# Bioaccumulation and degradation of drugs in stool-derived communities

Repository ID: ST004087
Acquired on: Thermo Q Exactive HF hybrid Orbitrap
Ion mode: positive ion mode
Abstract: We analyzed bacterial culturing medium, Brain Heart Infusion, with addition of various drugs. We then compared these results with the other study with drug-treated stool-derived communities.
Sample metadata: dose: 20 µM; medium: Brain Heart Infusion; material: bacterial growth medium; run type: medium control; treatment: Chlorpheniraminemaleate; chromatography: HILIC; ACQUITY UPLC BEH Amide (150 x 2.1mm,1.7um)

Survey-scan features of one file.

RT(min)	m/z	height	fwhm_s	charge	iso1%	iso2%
0.34	72.0813	4.5e6	5	-	-	-
0.34	285.8935	4.0e6	2	-	-	-
0.34	115.1231	3.4e6	1	-	-	-
0.34	336.8027	3.2e6	2	-	-	-
0.34	147.9836	3.0e6	1	-	-	-
0.34	464.7227	2.9e6	2	1	15	18
0.34	142.9620	2.8e6	2	1	12	-
0.34	140.9618	2.6e6	2	-	-	-
0.34	142.9591	2.4e6	2	1	14	-
0.34	233.9148	2.1e6	1	-	-	-
0.34	111.9686	1.9e6	2	-	-	-
0.34	235.9132	1.8e6	1	-	-	-
0.34	88.0761	1.7e6	2	-	-	-
0.34	144.9889	1.5e6	1	-	-	-
0.34	366.7982	1.5e6	2	-	-	-
0.34	286.8915	1.4e6	3	-	-	-
0.34	145.9792	1.3e6	1	-	-	-
0.34	313.1437	1.3e6	5	-	-	-
0.34	137.1074	1.3e6	1	-	-	-
0.34	96.0811	1.2e6	1	-	-	-
0.34	145.1698	1.2e6	1	-	-	-
0.34	143.1543	1.1e6	1	-	-	-
0.34	156.1495	1.1e6	1	-	-	-
0.34	291.8845	9.9e5	2	-	-	-
0.34	141.9651	9.2e5	1	-	-	-
0.34	145.0144	8.8e5	1	-	-	-
0.34	462.7271	8.0e5	1	-	-	-
0.34	95.9737	7.8e5	3	-	-	-
0.34	144.9507	7.6e5	2	-	-	-
0.34	212.0741	7.4e5	2	-	-	-
0.34	130.0976	7.2e5	3	-	-	-
0.34	338.8030	6.5e5	1	-	-	-
0.34	314.8495	6.2e5	1	-	-	-
0.34	334.8076	5.4e5	2	-	-	-
0.34	141.9897	5.4e5	1	-	-	-
0.34	114.9644	5.2e5	2	-	-	-
0.34	153.1021	5.1e5	1	-	-	-
0.34	141.9535	5.0e5	3	-	-	-
0.34	368.7936	4.7e5	1	-	-	-
0.34	163.9906	4.7e5	2	-	-	-
0.34	112.9670	4.7e5	2	-	-	-
0.34	141.9281	4.6e5	2	-	-	-
0.34	131.9300	4.3e5	1	-	-	-
0.34	197.1286	4.2e5	2	-	-	-
0.34	99.0109	4.2e5	1	-	-	-
0.34	300.8977	4.1e5	2	-	-	-
0.34	286.8549	3.7e5	1	-	-	-
0.34	147.0134	3.7e5	2	-	-	-
0.34	98.5151	3.6e5	3	-	-	-
0.34	436.7273	3.6e5	1	-	-	-
0.34	141.9479	3.4e5	2	-	-	-
0.34	143.9591	3.1e6	3	-	-	-
0.34	118.0653	2.6e6	4	-	-	-
0.34	72.9376	1.8e6	2	-	-	-
0.34	505.7493	1.6e6	2	1	18	-
0.34	364.7976	1.4e6	2	-	-	-
0.34	303.9041	1.4e6	3	-	-	-
0.34	144.9754	1.0e6	2	-	-	-
0.34	116.9721	9.4e5	1	-	-	-
0.34	128.9509	8.9e5	4	-	-	-
0.34	107.5176	7.7e5	3	-	-	-
0.34	130.9665	6.8e5	3	-	-	-
0.34	309.8952	6.1e5	2	-	-	-
0.34	96.9615	5.8e5	3	-	-	-
0.34	437.8142	5.3e5	2	-	-	-
0.34	108.5178	5.0e5	2	-	-	-
0.34	360.8205	4.9e5	3	-	-	-
0.34	114.9564	4.9e5	1	-	-	-
0.34	147.9775	4.9e5	2	-	-	-
0.34	98.9617	4.8e5	3	-	-	-
0.34	210.0584	4.5e5	1	-	-	-
0.34	144.9732	4.1e5	2	-	-	-
0.34	623.6836	3.9e5	1	-	-	-
0.34	112.9562	3.8e5	3	-	-	-
0.34	142.9556	3.5e5	3	-	-	-
0.35	326.9201	2.7e6	3	-	-	-
0.35	142.9912	1.1e6	6	-	-	-
0.35	327.9182	8.2e5	3	-	-	-
0.35	400.8450	6.1e5	3	-	-	-
0.35	279.1591	5.9e5	3	-	-	-
0.35	377.8292	5.3e5	3	-	-	-
0.35	141.9521	5.1e5	3	-	-	-
0.35	125.9724	4.9e5	6	-	-	-
0.35	185.9832	4.0e5	7	-	-	-
0.35	361.8195	3.9e5	2	-	-	-
0.36	180.1594	1.4e6	4	-	-	-
0.36	405.8242	1.4e6	3	-	-	-
0.36	708.5118	1.1e6	2	1	40	-
0.36	680.4802	9.7e5	2	1	39	-
0.36	332.9107	9.3e5	3	-	-	-
0.36	107.0705	8.9e5	13	-	-	-
0.36	433.8192	8.1e5	3	-	-	-
0.36	100.9326	6.6e5	2	-	-	-
0.36	355.8762	6.2e5	3	-	-	-
0.36	177.9797	4.6e5	3	-	-	-
0.36	313.9287	4.6e5	3	-	-	-
0.36	163.9650	4.3e5	2	-	-	-
0.36	137.9877	3.6e5	7	-	-	-
0.36	124.0870	3.3e6	4	1	8	-
0.36	536.1656	2.2e6	2	1	38	-
